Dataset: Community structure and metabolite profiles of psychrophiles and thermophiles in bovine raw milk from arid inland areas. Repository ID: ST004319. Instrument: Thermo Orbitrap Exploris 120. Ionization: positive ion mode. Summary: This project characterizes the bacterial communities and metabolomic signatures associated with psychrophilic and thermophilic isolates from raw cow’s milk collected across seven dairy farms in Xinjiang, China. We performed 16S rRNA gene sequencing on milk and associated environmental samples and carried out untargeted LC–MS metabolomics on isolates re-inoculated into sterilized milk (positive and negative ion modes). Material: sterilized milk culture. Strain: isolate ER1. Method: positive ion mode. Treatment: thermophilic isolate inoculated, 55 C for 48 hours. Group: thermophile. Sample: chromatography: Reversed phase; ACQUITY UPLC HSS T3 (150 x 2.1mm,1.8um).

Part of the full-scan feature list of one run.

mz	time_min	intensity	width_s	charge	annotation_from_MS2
398.2414	5.80	1.7e7	3	1
376.2595	5.80	1.5e7	3	1	C21H34N3O3+
393.2862	5.80	1.5e7	3	1
421.3174	5.80	9.3e6	3	1
768.5378	5.80	9.6e5	2	1
773.4931	5.80	9.6e5	2	1
179.1067	5.83	2.7e6	3	1	C11H15O2+
112.0179	5.85	1.4e6	9	-
437.1935	5.86	2.0e7	3	1
415.2117	5.86	1.9e7	3	1	C24H31O6+
460.2695	5.86	9.9e6	3	1	C26H38NO6+
432.2382	5.86	6.7e6	3	1
851.3977	5.86	2.1e6	2	1
111.0202	5.86	3.4e6	2	-
111.5192	5.86	2.1e6	3	1
453.1675	5.86	9.9e5	3	1
330.3368	5.87	1.2e7	2	1	C20H44NO2+
374.3630	5.88	7.9e5	2	1
112.0187	5.88	1.3e6	1	-
346.3317	5.89	1.0e6	3	1
286.3106	5.89	2.4e6	3	1
419.3137	5.89	1.2e6	3	2
100.0111	5.90	1.1e6	7	-
256.2272	5.90	9.4e5	4	1	C15H30NO2+
323.1467	5.91	2.7e6	4	1
318.1912	5.91	6.6e5	4	1	C15H28NO6+
111.0202	5.92	3.3e6	4	-
112.0180	5.92	1.3e6	6	-
376.3135	5.92	1.3e6	3	2
111.5193	5.93	1.9e6	2	-
242.2843	5.94	6.6e5	3	1	C16H36N+
303.1340	5.96	7.8e5	3	1	C16H19N2O4+
389.2324	5.96	5.9e5	3	1	C23H33O5+
437.1935	5.97	4.1e6	3	1
415.2116	5.97	3.9e6	3	1
111.0202	5.97	3.1e6	3	-
238.2166	5.97	6.5e5	3	1	C15H28NO+
344.3160	5.98	9.4e5	3	1
344.3523	5.98	7.2e5	3	1	C21H46NO2+
183.0804	5.99	6.7e5	3	1	C13H10O [M+H]+
515.2628	5.99	6.5e5	2	1
493.2811	5.99	1.5e6	3	1
100.0112	6.00	9.1e5	2	-
376.3135	6.01	4.3e6	3	2
111.0202	6.01	3.0e6	2	-
256.3000	6.01	1.3e6	3	1	C17H38N+
751.6193	6.01	8.5e5	4	1
100.0111	6.03	9.1e5	11	-
354.3003	6.03	6.1e5	3	2
112.0180	6.06	1.2e6	4	-
270.3156	6.07	8.0e5	3	1	C18H40N+
111.0202	6.08	3.0e6	5	-
124.0869	6.08	3.3e6	13	-	C6H10N3+
112.0179	6.09	1.2e6	6	-
478.3217	6.09	6.8e5	3	1
177.1274	6.09	1.7e6	3	1	C12H17O+
167.0703	6.10	4.7e6	2	1
195.1016	6.11	1.5e7	2	1
193.1224	6.11	8.9e5	3	1	C12H17O2+
302.2690	6.14	1.0e6	3	1	C17H36NO3+
111.0202	6.17	2.5e6	2	-
860.4679	6.17	1.5e6	3	1
838.4861	6.17	1.3e6	2	1
223.0637	6.18	7.1e5	3	-
358.3681	6.20	2.2e7	3	1	C22H48NO2+
440.4099	6.20	1.9e7	2	1	C27H54NO3+
402.3940	6.21	6.2e5	2	1
124.0869	6.21	4.3e6	7	-	C6H10N3+
484.4361	6.21	1.1e6	3	1	C29H58NO4+
111.0202	6.22	2.7e6	4	-
374.3629	6.22	1.6e6	3	1
110.0200	6.22	8.8e5	24	-
314.3418	6.23	3.0e6	3	1
197.0961	6.24	7.5e5	3	1
433.3290	6.24	6.9e5	3	2
124.0869	6.24	4.0e6	2	-	C6H10N3+
446.4025	6.25	1.8e6	3	1
306.2428	6.25	1.4e6	3	1	C19H32NO2+
112.0179	6.26	1.2e6	16	-
110.0200	6.27	1.2e6	3	-
356.3521	6.27	5.6e5	2	1	C22H46NO2+
124.0869	6.28	4.5e6	3	-	C6H10N3+
280.2636	6.28	8.9e5	3	1
342.3366	6.28	6.1e5	3	1
253.1799	6.29	3.7e6	3	1	C15H25O3+
197.1172	6.29	8.9e5	3	1	C11H17O3+
270.3155	6.30	1.8e6	4	1	C18H40N+
200.2009	6.30	1.5e6	3	1
540.4258	6.31	6.5e6	3	1	C31H58NO6+
111.0202	6.31	2.5e6	12	-
321.3153	6.31	1.2e6	14	-	C22H41O+
338.3419	6.32	1.2e8	16	1	C22H44NO+
447.0992	6.33	5.8e5	9	-
886.4863	6.33	2.8e6	2	1
908.4679	6.33	2.4e6	3	1
110.0200	6.33	1.6e6	3	-
291.1954	6.33	8.9e5	3	1
315.1957	6.33	1.2e6	3	1	1,4a-dimethyl-9-oxo-7-propan-2-yl-3,4,10,10a-tetrahydro-2H-phenanthrene-1-carboxylic acid, C20H26O3 [M+H]+
887.4810	6.33	1.2e6	3	1
584.4520	6.33	1.1e6	2	1	C33H62NO7+
276.1593	6.33	8.9e5	2	1
284.3313	6.35	9.4e6	4	1	C19H42N+
124.0869	6.37	5.3e6	6	-	C6H10N3+
816.2799	6.37	1.4e6	2	1
821.2354	6.37	7.1e5	3	1
110.0200	6.39	2.5e6	4	-
476.2981	6.40	1.3e6	3	1
334.2744	6.40	9.6e5	3	1	C21H36NO2+
124.0869	6.40	5.7e6	2	-	C6H10N3+
298.3469	6.41	6.2e6	4	1	C20H44N+
338.3633	6.42	5.9e5	4	-
312.3625	6.43	1.0e6	4	1	C21H46N+
380.3391	6.43	6.8e5	36	-
267.1719	6.43	5.8e5	3	-
110.0199	6.44	2.9e6	3	-
223.9884	6.44	1.1e6	86	-
379.3360	6.45	2.1e6	35	-	C28H43+
284.2948	6.49	3.4e7	7	1
325.3214	6.49	9.2e5	6	1
124.0869	6.49	6.6e6	6	-	C6H10N3+
306.1635	6.50	6.0e5	3	-	buprofezin, C16H23N3OS [M+H]+
326.3781	6.50	6.8e5	3	-
553.4403	6.51	8.7e5	14	-
468.4410	6.52	1.3e7	2	1
235.1693	6.52	6.7e6	2	1
110.0200	6.52	3.7e6	5	-
474.4336	6.52	1.2e6	2	1
204.1383	6.52	1.2e6	3	1
124.0869	6.53	6.7e6	1	-	C6H10N3+
512.4671	6.53	1.0e6	2	1	C31H62NO4+
396.4200	6.53	5.6e5	3	1
249.1849	6.53	2.9e6	3	1	C16H25O2+
883.3572	6.57	5.8e5	2	1
124.0869	6.59	9.0e6	4	-	C6H10N3+
110.0200	6.59	5.3e6	6	-
366.1393	6.60	8.9e5	4	-
414.3580	6.61	9.1e5	3	1	C24H48NO4+
124.0869	6.62	1.0e7	1	-	C6H10N3+
365.1360	6.62	4.2e6	4	-
343.1540	6.62	5.5e5	3	-
163.0753	6.62	9.1e5	4	1	C10H11O2+
368.4250	6.63	8.9e5	2	1
124.0869	6.65	1.0e7	2	-	C6H10N3+
554.4417	6.66	2.2e6	2	1
964.4390	6.66	1.1e6	1	1
521.1175	6.66	7.5e5	11	1
568.4572	6.67	5.9e6	2	1	C33H62NO6+
410.4358	6.67	2.1e6	3	1	C27H56NO+
969.3950	6.67	1.6e6	1	1
346.3105	6.67	9.9e5	5	-
219.1744	6.68	1.3e6	3	1	C15H23O+
266.2479	6.69	8.6e5	3	-	C17H32NO+
576.5068	6.69	7.6e5	20	-
871.7165	6.70	5.7e5	9	1
110.0200	6.71	7.3e6	3	-
397.3465	6.71	1.0e6	23	-
310.3105	6.71	1.8e7	6	1
312.3625	6.71	2.1e6	6	1
612.4833	6.71	8.8e5	3	1
383.2041	6.72	1.1e7	3	1
361.2221	6.72	3.7e6	3	1	Tributyl citrate, C18H32O7 [M+H]+
406.2799	6.72	2.1e6	2	1
457.2866	6.72	8.1e5	5	-
378.2488	6.72	6.5e5	3	-
786.6004	6.72	6.4e5	11	-
259.1540	6.72	5.7e5	2	-
888.4551	6.73	1.1e6	3	-
110.0200	6.74	8.5e6	3	-
124.0869	6.74	1.3e7	7	-	C6H10N3+
374.2478	6.74	6.7e5	5	-
397.3828	6.74	5.8e5	14	-
871.4850	6.75	1.3e6	2	-
125.0902	6.76	1.2e6	12	-
537.1660	6.76	7.3e5	34	-
519.1387	6.76	5.9e5	30	-
318.0422	6.77	7.7e5	3	-
603.3872	6.77	6.7e5	1	-
279.1591	6.77	3.3e7	3	1	C16H23O4+
149.0232	6.77	2.3e7	2	1
205.0859	6.77	1.4e7	3	1
208.0692	6.77	2.7e6	3	2
536.1653	6.77	1.5e6	44	-
326.6321	6.77	6.9e5	2	-
306.1186	6.78	1.5e6	2	2
758.5688	6.78	8.4e5	49	-	PC 34:2, C42H80NO8P [M+H]+
871.7162	6.78	8.4e5	6	1
697.4770	6.78	6.0e5	9	-
549.3438	6.78	7.8e5	2	-
180.0380	6.78	7.5e5	3	-
788.6152	6.78	6.5e5	43	1	C44H87NO8P+
395.3674	6.78	5.6e5	10	-
871.4846	6.79	1.6e6	1	-
888.4224	6.79	7.6e5	5	-
282.9103	6.79	6.0e5	11	-
551.5035	6.79	5.8e5	7	-
673.4799	6.79	2.2e6	12	1	C37H69O8P [M+H]+
686.4392	6.79	1.9e6	4	1
575.5034	6.79	1.7e6	58	-	C37H67O4+
326.3781	6.79	1.3e6	6	-
813.6841	6.79	6.5e5	60	1	SM 42:2;O2, C47H93N2O6P [M+H]+
195.0876	6.79	5.7e5	17	-
577.5181	6.80	5.6e5	8	-
593.1579	6.82	5.6e5	20	-
690.5056	6.83	1.2e6	19	1	C37H73NO8P+
887.7152	6.83	1.2e6	12	-
262.2530	6.83	8.4e5	6	-
214.2166	6.83	6.8e5	3	-
109.5215	6.83	6.8e5	6	-
109.0223	6.84	1.1e6	7	-
464.3115	6.84	1.1e6	19	1
326.1967	6.84	7.9e5	2	-
303.1808	6.85	1.8e6	2	-
324.3262	6.85	6.5e5	4	-
200.9724	6.85	6.1e5	80	-
471.1050	6.85	1.3e6	4	-
409.1836	6.85	1.3e6	4	-
473.1029	6.85	9.1e5	6	-
110.0200	6.86	1.3e7	8	-
872.4334	6.86	6.7e5	17	-
877.5996	6.86	5.7e5	4	-
113.9636	6.87	2.0e6	31	-
272.2584	6.88	1.8e6	9	-	NAE 14:0, C16H33NO2 [M+H]+
469.4252	6.88	7.5e5	8	-
111.5218	6.90	5.9e5	2	-
141.9585	6.91	1.8e6	22	-
159.9691	6.91	6.9e5	17	-
256.2635	6.91	7.4e5	11	-
110.0200	6.92	1.2e7	4	-
464.8132	6.92	7.6e5	14	-
228.2322	6.93	1.5e6	3	-	C14H29NO [M+H]+
110.0200	6.96	1.2e7	4	-
101.0625	6.96	6.2e5	10	-
112.0179	6.96	1.7e6	20	-
851.4136	6.96	8.4e5	4	-
110.5218	6.97	1.3e6	4	-
284.2948	6.97	2.3e7	5	1
184.9855	6.97	5.9e5	5	-
608.4466	6.98	5.9e5	6	-
931.5570	6.98	5.7e5	3	-
110.0200	6.99	1.1e7	4	-
110.0199	6.99	1.1e7	1	-
111.0202	6.99	3.6e6	18	-
100.5099	6.99	7.7e5	2	-
590.4263	6.99	5.6e5	2	-
172.1332	7.00	8.5e5	3	-
851.4126	7.00	7.0e5	3	-
154.9902	7.01	3.6e6	35	-
551.3550	7.01	6.2e5	3	-
546.4001	7.01	5.6e5	3	-
871.6617	7.02	2.8e6	37	-
871.7167	7.02	1.1e6	24	-
463.3028	7.02	9.8e5	3	-
358.9800	7.02	8.5e5	3	-
502.3739	7.02	7.0e5	2	-
425.2147	7.03	9.0e7	3	1
312.3262	7.03	6.7e6	9	1
827.4402	7.03	3.3e6	2	1
507.3290	7.03	9.6e5	3	-
458.3478	7.03	8.2e5	2	-
375.2508	7.03	8.0e5	2	-
419.2769	7.03	7.5e5	3	-
101.0623	7.03	6.5e5	1	-
593.6789	7.03	6.3e5	4	-
736.5423	7.03	5.9e5	3	-
403.2327	7.03	2.8e7	3	1
448.2904	7.03	2.8e6	3	1
361.2223	7.03	1.4e6	3	1	Tributyl citrate, C18H32O7 [M+H]+
456.1679	7.03	9.9e5	2	-
329.1596	7.04	6.1e6	3	1
273.0969	7.04	9.3e5	3	-
852.6048	7.04	6.5e5	3	-
708.5113	7.04	6.5e6	7	-
872.4335	7.05	6.5e5	5	-
337.3297	7.05	4.0e6	5	-
228.2322	7.06	5.9e5	5	-
699.4950	7.06	5.5e5	3	-
124.0869	7.06	1.7e7	8	-	C6H10N3+
336.3262	7.07	1.6e7	5	-
141.9585	7.07	1.6e6	17	-
485.2898	7.08	7.4e6	3	1	C29H41O6+
507.2717	7.08	7.0e6	3	1
502.3165	7.08	5.7e6	3	1
530.3477	7.08	4.9e6	3	1	C31H48NO6+
887.7477	7.08	8.4e5	3	-
528.3319	7.08	7.5e5	2	-
319.2996	7.08	9.3e5	5	-
368.3887	7.08	8.2e5	18	-
443.2979	7.09	7.2e5	4	-
487.3239	7.10	7.9e5	3	-
872.7188	7.10	6.3e5	15	-
851.6139	7.10	6.3e5	3	-
124.0869	7.11	1.8e7	10	-	C6H10N3+
298.3105	7.11	1.3e6	5	-	C19H40NO+
879.7452	7.11	5.5e5	13	-
851.4130	7.14	9.4e5	5	-
582.4718	7.15	1.1e6	3	1
100.5099	7.15	6.1e5	12	-
693.4751	7.17	8.6e5	5	-
688.5203	7.17	1.0e6	6	1
645.4975	7.17	6.0e5	6	-
644.4938	7.19	1.8e6	6	-
649.4487	7.19	1.5e6	4	1
311.3140	7.19	6.1e5	4	-
600.4679	7.19	2.5e6	5	1
605.4231	7.19	2.1e6	5	1
341.3971	7.19	1.0e6	9	-
110.0200	7.20	8.8e6	3	-
696.4654	7.20	7.6e5	2	-
887.3569	7.20	6.5e5	4	-
310.3105	7.21	1.9e6	5	-
513.4188	7.21	8.5e5	5	-
852.4036	7.21	7.2e5	4	-
340.3938	7.21	3.6e6	10	-	C23H50N+
561.3971	7.22	2.7e6	4	1
851.6136	7.22	6.7e5	2	-
556.4418	7.22	3.5e6	4	1
889.6865	7.22	7.2e5	2	-
101.0624	7.22	7.1e5	1	-
411.3622	7.22	5.7e5	7	-
871.4839	7.23	1.4e6	5	-
517.3708	7.23	2.6e6	5	1
468.3895	7.23	1.9e6	6	1
512.4154	7.24	2.9e6	6	-
887.3884	7.24	8.9e5	26	-
280.2635	7.25	1.1e7	3	1	C18H34NO+
888.6610	7.26	2.4e6	18	-
263.2369	7.26	1.1e6	3	-	C18H31O+
473.3448	7.26	2.4e6	7	1
354.4096	7.26	2.0e6	11	-
887.7156	7.26	1.6e6	28	-
463.1307	7.26	1.4e6	3	1
424.3633	7.26	1.2e6	7	-
445.1202	7.26	1.1e6	2	-
371.1012	7.26	6.4e5	6	-
485.1125	7.27	1.8e6	2	1	C23H21F3N2NaO3S+
446.1204	7.27	6.4e5	2	-
322.2741	7.28	7.9e5	2	-
355.4129	7.28	6.2e5	11	-
848.0088	7.29	7.3e5	4	-
101.0625	7.29	6.7e5	3	-
887.7474	7.30	9.7e5	7	-
223.0637	7.30	6.0e5	5	-
400.2167	7.30	5.6e5	7	-
628.1953	7.31	2.7e6	4	1
124.0870	7.32	1.7e7	12	-	C6H10N3+
633.1497	7.32	1.5e6	5	1
593.1581	7.33	7.7e5	5	-
887.3574	7.34	6.2e5	2	-
429.3189	7.35	2.6e6	4	1
341.2665	7.35	1.0e6	3	-
851.6146	7.35	5.8e5	2	-
363.3109	7.35	5.6e5	2	-
213.1639	7.35	7.1e5	3	-
457.3140	7.36	1.0e6	8	-
852.4030	7.36	7.8e5	5	-
615.1372	7.36	7.5e5	7	1
848.0106	7.36	5.6e5	2	-
385.2928	7.37	1.8e6	4	1
871.4301	7.37	1.2e6	43	1
464.3115	7.37	9.0e5	2	-
380.3376	7.37	7.8e5	3	-
496.3848	7.38	6.6e5	8	-
101.0626	7.38	9.0e5	4	-
352.3213	7.39	8.9e5	4	-
887.7167	7.40	1.7e6	5	-
888.7519	7.40	7.8e5	38	-
852.6081	7.40	7.5e5	2	-
888.6613	7.41	1.8e6	1	-
501.3403	7.42	1.0e6	7	1
452.3588	7.42	6.6e5	7	-
413.2879	7.42	6.4e5	4	-
637.3053	7.43	1.4e6	3	1
888.4542	7.43	2.6e6	5	-
871.4851	7.44	1.5e6	3	-
887.3889	7.44	1.1e6	3	-
101.0626	7.46	8.0e5	2	-
